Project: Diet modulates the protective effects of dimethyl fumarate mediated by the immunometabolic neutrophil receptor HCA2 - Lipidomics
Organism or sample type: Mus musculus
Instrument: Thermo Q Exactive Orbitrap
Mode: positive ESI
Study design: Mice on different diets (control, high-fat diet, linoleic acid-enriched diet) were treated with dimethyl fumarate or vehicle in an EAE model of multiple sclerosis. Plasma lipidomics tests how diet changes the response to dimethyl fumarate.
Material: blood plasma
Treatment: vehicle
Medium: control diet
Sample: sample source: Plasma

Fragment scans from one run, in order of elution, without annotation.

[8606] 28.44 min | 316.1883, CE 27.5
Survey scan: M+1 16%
55.964 | 3%
59.022 | 3%
91.953 | 4%
164.048 | 3%
256.264 | 7%
260.125 | 4%
292.044 | 3%
316.189 | 100%

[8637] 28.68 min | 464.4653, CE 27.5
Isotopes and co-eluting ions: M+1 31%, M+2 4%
72.059 | 6%
91.951 | 13%
103.075 | 7%
112.851 | 6%
269.838 | 7%
326.807 | 8%
464.465 | 100%

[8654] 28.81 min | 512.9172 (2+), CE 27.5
75.630 | 38%
91.952 | 100%
161.816 | 38%
240.968 | 63%
655.816 | 46%

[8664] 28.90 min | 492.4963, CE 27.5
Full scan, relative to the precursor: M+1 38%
91.951 | 24%
148.940 | 11%
164.822 | 10%
289.032 | 10%
349.189 | 9%
369.199 | 10%
492.497 | 100%

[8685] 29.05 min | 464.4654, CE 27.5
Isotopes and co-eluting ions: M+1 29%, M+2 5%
64.492 | 6%
91.952 | 15%
119.525 | 7%
129.339 | 7%
148.542 | 8%
164.482 | 7%
297.050 | 8%
464.467 | 100%

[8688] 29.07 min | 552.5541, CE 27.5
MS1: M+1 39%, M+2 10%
84.043 | 3%
91.951 | 8%
106.848 | 3%
180.865 | 3%
238.735 | 3%
245.073 | 3%
272.282 | 3%
492.497 | 100%
525.663 | 3%

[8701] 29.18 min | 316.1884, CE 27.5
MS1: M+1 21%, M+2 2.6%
91.951 | 5%
93.002 | 3%
127.038 | 3%
147.818 | 3%
256.262 | 4%
316.189 | 100%

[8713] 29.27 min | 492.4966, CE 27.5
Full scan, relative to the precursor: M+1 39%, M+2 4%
54.054 | 7%
91.949 | 10%
91.954 | 12%
332.720 | 9%
492.497 | 100%

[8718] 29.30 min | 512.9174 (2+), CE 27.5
80.200 | 34%
81.424 | 38%
91.952 | 100%
92.506 | 38%
103.916 | 36%
117.553 | 33%
160.082 | 34%
178.367 | 37%
192.280 | 38%
200.782 | 36%
290.542 | 43%
362.802 | 40%
389.178 | 45%
672.417 | 43%
970.190 | 44%

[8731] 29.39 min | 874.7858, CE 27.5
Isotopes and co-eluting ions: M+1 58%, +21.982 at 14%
81.070 | 23%
91.950 | 100%
91.955 | 30%
259.874 | 24%
477.723 | 27%
707.573 | 25%
728.487 | 27%

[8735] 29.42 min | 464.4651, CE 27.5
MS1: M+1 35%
91.952 | 13%
102.894 | 5%
132.992 | 6%
160.828 | 8%
220.845 | 7%
231.037 | 6%
243.223 | 7%
377.699 | 7%
464.467 | 100%

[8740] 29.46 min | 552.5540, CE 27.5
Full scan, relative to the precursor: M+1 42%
91.952 | 8%
220.090 | 4%
460.269 | 4%
471.468 | 3%
492.497 | 100%

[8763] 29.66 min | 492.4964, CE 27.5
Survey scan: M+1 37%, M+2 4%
91.949 | 10%
91.954 | 13%
492.498 | 100%

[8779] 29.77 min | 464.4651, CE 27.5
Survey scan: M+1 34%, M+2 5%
86.995 | 7%
91.953 | 14%
295.807 | 6%
464.466 | 100%

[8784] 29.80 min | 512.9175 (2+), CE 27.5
73.042 | 49%
76.635 | 48%
91.949 | 82%
91.954 | 68%
104.993 | 63%
174.715 | 62%
226.952 | 93%
249.332 | 62%
301.030 | 64%
357.288 | 57%
636.407 | 100%

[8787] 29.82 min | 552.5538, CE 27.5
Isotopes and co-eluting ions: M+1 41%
82.901 | 2%
84.049 | 2%
91.950 | 7%
91.955 | 2%
114.086 | 2%
251.827 | 3%
412.706 | 3%
492.498 | 100%
503.011 | 3%

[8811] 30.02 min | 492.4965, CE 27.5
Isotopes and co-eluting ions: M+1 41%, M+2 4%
76.022 | 7%
91.948 | 14%
91.954 | 14%
220.836 | 8%
450.139 | 7%
464.272 | 10%
492.497 | 100%

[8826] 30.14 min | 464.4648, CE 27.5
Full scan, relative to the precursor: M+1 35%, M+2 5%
50.035 | 4%
91.949 | 6%
91.954 | 10%
163.050 | 7%
193.239 | 6%
302.235 | 6%
464.466 | 100%

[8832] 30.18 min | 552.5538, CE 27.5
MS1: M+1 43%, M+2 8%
91.949 | 5%
91.954 | 3%
112.896 | 2%
492.498 | 100%
546.826 | 2%

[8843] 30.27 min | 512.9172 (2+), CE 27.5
77.024 | 31%
80.703 | 29%
91.950 | 100%
96.210 | 33%
115.893 | 31%
131.371 | 38%
212.342 | 36%
213.503 | 31%
238.220 | 35%
252.313 | 37%
364.254 | 38%
529.818 | 44%
814.182 | 41%

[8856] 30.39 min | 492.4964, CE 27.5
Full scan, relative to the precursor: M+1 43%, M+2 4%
60.017 | 7%
91.952 | 16%
245.990 | 8%
248.038 | 8%
345.811 | 9%
492.498 | 100%

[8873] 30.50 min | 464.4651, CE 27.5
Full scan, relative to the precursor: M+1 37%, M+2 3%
54.059 | 4%
91.950 | 9%
95.908 | 5%
108.128 | 6%
234.979 | 5%
464.466 | 100%

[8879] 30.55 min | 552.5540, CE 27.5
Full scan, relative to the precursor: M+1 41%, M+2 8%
91.953 | 6%
263.010 | 3%
492.088 | 3%
492.497 | 100%

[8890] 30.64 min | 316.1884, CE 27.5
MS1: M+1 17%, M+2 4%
91.948 | 3%
91.953 | 4%
237.257 | 3%
239.910 | 3%
260.126 | 6%
308.303 | 3%
316.189 | 100%

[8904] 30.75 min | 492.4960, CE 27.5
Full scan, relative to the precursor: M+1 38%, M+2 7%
91.952 | 14%
256.949 | 8%
392.832 | 8%
492.497 | 100%

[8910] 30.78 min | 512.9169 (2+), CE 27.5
77.881 | 52%
91.948 | 55%
91.953 | 100%
113.303 | 51%
116.356 | 58%
120.892 | 49%
203.453 | 54%
382.843 | 55%
401.065 | 56%
452.454 | 63%
469.763 | 53%

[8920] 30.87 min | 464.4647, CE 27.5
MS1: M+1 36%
91.951 | 11%
171.175 | 4%
220.948 | 4%
268.261 | 4%
286.866 | 4%
357.352 | 4%
375.835 | 4%
464.465 | 100%

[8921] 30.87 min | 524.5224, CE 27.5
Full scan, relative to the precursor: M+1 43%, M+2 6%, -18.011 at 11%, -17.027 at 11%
91.949 | 3%
91.954 | 4%
147.164 | 2%
211.216 | 2%
428.250 | 3%
450.163 | 3%
464.466 | 100%
509.241 | 3%

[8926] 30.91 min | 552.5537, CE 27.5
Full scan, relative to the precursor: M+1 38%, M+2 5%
91.947 | 2%
91.952 | 7%
163.080 | 2%
170.906 | 2%
258.090 | 3%
280.102 | 3%
389.273 | 3%
389.324 | 3%
397.826 | 2%
492.498 | 100%
492.570 | 4%

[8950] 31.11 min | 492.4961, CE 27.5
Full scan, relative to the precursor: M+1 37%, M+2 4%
61.935 | 5%
91.951 | 14%
105.947 | 7%
252.938 | 7%
492.498 | 100%

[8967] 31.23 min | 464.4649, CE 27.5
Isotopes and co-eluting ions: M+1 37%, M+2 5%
53.974 | 3%
61.941 | 4%
91.951 | 11%
410.308 | 6%
464.466 | 100%

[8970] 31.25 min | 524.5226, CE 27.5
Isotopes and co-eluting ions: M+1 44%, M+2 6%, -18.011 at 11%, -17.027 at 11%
91.950 | 5%
91.956 | 2%
187.234 | 2%
243.023 | 2%
464.466 | 100%
482.870 | 2%
524.523 | 3%

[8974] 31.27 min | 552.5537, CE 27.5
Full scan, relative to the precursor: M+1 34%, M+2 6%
87.056 | 2%
91.949 | 4%
255.875 | 2%
411.438 | 2%
492.497 | 100%

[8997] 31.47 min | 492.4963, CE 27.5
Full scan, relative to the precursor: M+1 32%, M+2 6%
72.078 | 5%
86.870 | 5%
91.951 | 12%
115.897 | 6%
215.009 | 7%
217.086 | 7%
278.706 | 6%
355.690 | 6%
408.678 | 6%
492.498 | 100%

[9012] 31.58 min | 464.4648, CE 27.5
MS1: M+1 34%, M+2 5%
53.905 | 4%
91.951 | 12%
303.106 | 5%
312.199 | 4%
358.057 | 4%
464.465 | 100%

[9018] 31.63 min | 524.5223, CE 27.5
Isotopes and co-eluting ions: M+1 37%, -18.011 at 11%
73.031 | 2%
91.951 | 5%
240.991 | 2%
292.769 | 2%
405.836 | 3%
458.311 | 2%
464.466 | 100%
464.532 | 4%
465.304 | 2%

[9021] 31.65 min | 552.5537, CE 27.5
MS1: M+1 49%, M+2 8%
74.023 | 2%
91.948 | 2%
91.953 | 5%
389.105 | 3%
492.497 | 100%
492.569 | 5%

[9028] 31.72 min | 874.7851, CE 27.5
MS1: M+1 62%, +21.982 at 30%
91.950 | 100%
269.221 | 24%
674.213 | 29%
779.248 | 22%

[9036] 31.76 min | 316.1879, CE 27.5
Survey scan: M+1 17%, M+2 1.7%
57.036 | 3%
91.951 | 5%
201.068 | 3%
260.127 | 4%
316.190 | 100%

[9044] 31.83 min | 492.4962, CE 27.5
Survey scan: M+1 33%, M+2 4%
91.948 | 9%
91.953 | 9%
135.029 | 6%
142.056 | 7%
170.833 | 6%
492.497 | 100%
